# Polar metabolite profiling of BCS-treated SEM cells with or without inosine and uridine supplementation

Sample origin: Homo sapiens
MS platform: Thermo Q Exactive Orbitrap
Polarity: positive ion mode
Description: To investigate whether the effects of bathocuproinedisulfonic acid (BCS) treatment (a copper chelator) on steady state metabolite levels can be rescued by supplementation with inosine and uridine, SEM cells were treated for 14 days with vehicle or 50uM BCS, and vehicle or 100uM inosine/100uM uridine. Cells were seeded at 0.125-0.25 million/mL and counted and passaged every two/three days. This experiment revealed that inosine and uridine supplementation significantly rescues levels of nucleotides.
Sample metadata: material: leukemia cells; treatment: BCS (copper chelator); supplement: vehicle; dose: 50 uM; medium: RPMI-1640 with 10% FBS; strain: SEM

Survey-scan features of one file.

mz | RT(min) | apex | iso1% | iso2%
411.057 | 12.15 | 9.5e4 | - | -
475.069 | 12.15 | 9.0e4 | - | -
453.087 | 12.15 | 7.9e4 | - | -
463.121 | 12.15 | 7.6e4 | - | -
250.051 | 12.15 | 5.4e4 | - | -
446.094 | 12.17 | 6.0e5 | 13 | -
445.098 | 12.17 | 1.7e5 | - | -
106.086 | 12.17 | 4.5e4 | - | -
451.050 | 12.19 | 1.5e5 | - | -
101.060 | 12.19 | 5.2e4 | - | -
993.505 | 12.19 | 5.0e4 | - | -
432.042 | 12.19 | 4.9e4 | - | -
618.073 | 12.21 | 3.0e5 | - | -
339.055 | 12.21 | 2.5e5 | 15 | -
516.120 | 12.21 | 4.6e4 | - | -
473.032 | 12.23 | 1.2e5 | - | -
377.011 | 12.23 | 8.0e4 | - | -
988.525 | 12.25 | 1.1e5 | - | -
386.092 | 12.27 | 6.1e4 | - | -
117.074 | 12.29 | 5.1e4 | - | -
598.068 | 12.29 | 5.1e4 | - | -
115.087 | 12.31 | 2.0e5 | - | -
278.086 | 12.31 | 8.5e4 | - | -
989.000 | 12.31 | 6.5e4 | - | -
289.055 | 12.31 | 6.5e4 | - | -
243.158 | 12.31 | 5.3e4 | - | -
405.009 | 12.33 | 6.4e4 | - | -
206.067 | 12.33 | 4.5e4 | - | -
116.071 | 12.35 | 8.6e5 | - | -
988.706 | 12.35 | 1.7e5 | - | -
470.114 | 12.35 | 6.6e4 | - | -
70.065 | 12.35 | 5.5e4 | - | -
363.055 | 12.37 | 1.3e5 | - | -
988.941 | 12.37 | 7.1e4 | - | -
385.037 | 12.39 | 1.0e5 | - | -
933.889 | 12.39 | 6.4e4 | - | -
377.118 | 12.41 | 1.5e5 | - | -
399.101 | 12.41 | 9.3e4 | - | -
373.037 | 12.41 | 9.1e4 | - | -
380.082 | 12.41 | 6.0e4 | - | -
545.964 | 12.43 | 2.9e5 | 31 | -
988.587 | 12.43 | 1.5e5 | - | -
351.055 | 12.43 | 9.2e4 | - | -
988.469 | 12.43 | 7.4e4 | - | -
347.071 | 12.45 | 1.4e5 | - | -
368.082 | 12.45 | 1.3e5 | - | -
988.764 | 12.45 | 1.0e5 | - | -
563.977 | 12.45 | 9.9e4 | - | -
567.948 | 12.47 | 4.8e4 | - | -
152.057 | 12.49 | 1.0e5 | - | -
545.983 | 12.49 | 7.6e4 | - | -
989.117 | 12.49 | 6.3e4 | - | -
586.993 | 12.51 | 1.8e5 | 31 | -
988.646 | 12.51 | 1.2e5 | - | -
562.993 | 12.51 | 6.6e4 | - | -
520.105 | 12.53 | 5.6e4 | - | -
933.833 | 12.55 | 7.8e4 | - | -
413.021 | 12.59 | 4.9e4 | - | -
144.102 | 12.61 | 3.0e5 | - | -
988.881 | 12.61 | 7.8e4 | - | -
161.128 | 12.65 | 6.8e5 | 8 | -
386.995 | 12.65 | 1.6e5 | - | -
367.093 | 12.65 | 5.9e4 | - | -
933.556 | 12.65 | 5.2e4 | - | -
371.021 | 12.69 | 7.7e5 | 16 | -
172.982 | 12.69 | 6.5e4 | - | -
490.971 | 12.71 | 7.3e4 | - | -
988.410 | 12.71 | 6.4e4 | - | -
348.056 | 12.71 | 5.4e4 | - | -
331.029 | 12.73 | 2.4e5 | 14 | -
393.003 | 12.73 | 1.1e5 | - | -
356.082 | 12.73 | 9.0e4 | - | -
933.999 | 12.75 | 6.8e4 | - | -
175.144 | 12.79 | 4.6e4 | - | -
365.105 | 12.81 | 4.5e4 | - | -
220.133 | 12.85 | 4.7e4 | - | -
216.632 | 12.89 | 4.8e4 | - | -
234.982 | 12.91 | 9.7e4 | - | -
343.027 | 12.91 | 5.5e4 | - | -
338.071 | 12.95 | 6.9e4 | - | -
705.794 | 12.95 | 6.0e4 | - | -
377.011 | 12.99 | 6.5e4 | - | -
339.055 | 13.01 | 2.4e5 | - | -
361.037 | 13.03 | 5.1e5 | 9 | -
388.022 | 13.05 | 6.7e4 | - | -
347.072 | 13.07 | 2.2e5 | - | -
464.007 | 13.07 | 1.6e5 | - | -
445.098 | 13.07 | 4.8e4 | - | -
382.014 | 13.07 | 4.6e4 | - | -
380.129 | 13.09 | 2.9e5 | 18 | -
276.071 | 13.09 | 2.9e5 | - | -
555.146 | 13.09 | 2.3e5 | 21 | -
194.045 | 13.09 | 2.1e5 | - | -
367.134 | 13.09 | 1.8e5 | - | -
212.055 | 13.09 | 1.4e5 | - | -
362.029 | 13.09 | 1.0e5 | - | -
659.747 | 13.09 | 1.0e5 | - | -
240.050 | 13.09 | 6.2e4 | - | -
485.990 | 13.09 | 4.9e4 | - | -
369.053 | 13.09 | 4.9e4 | - | -
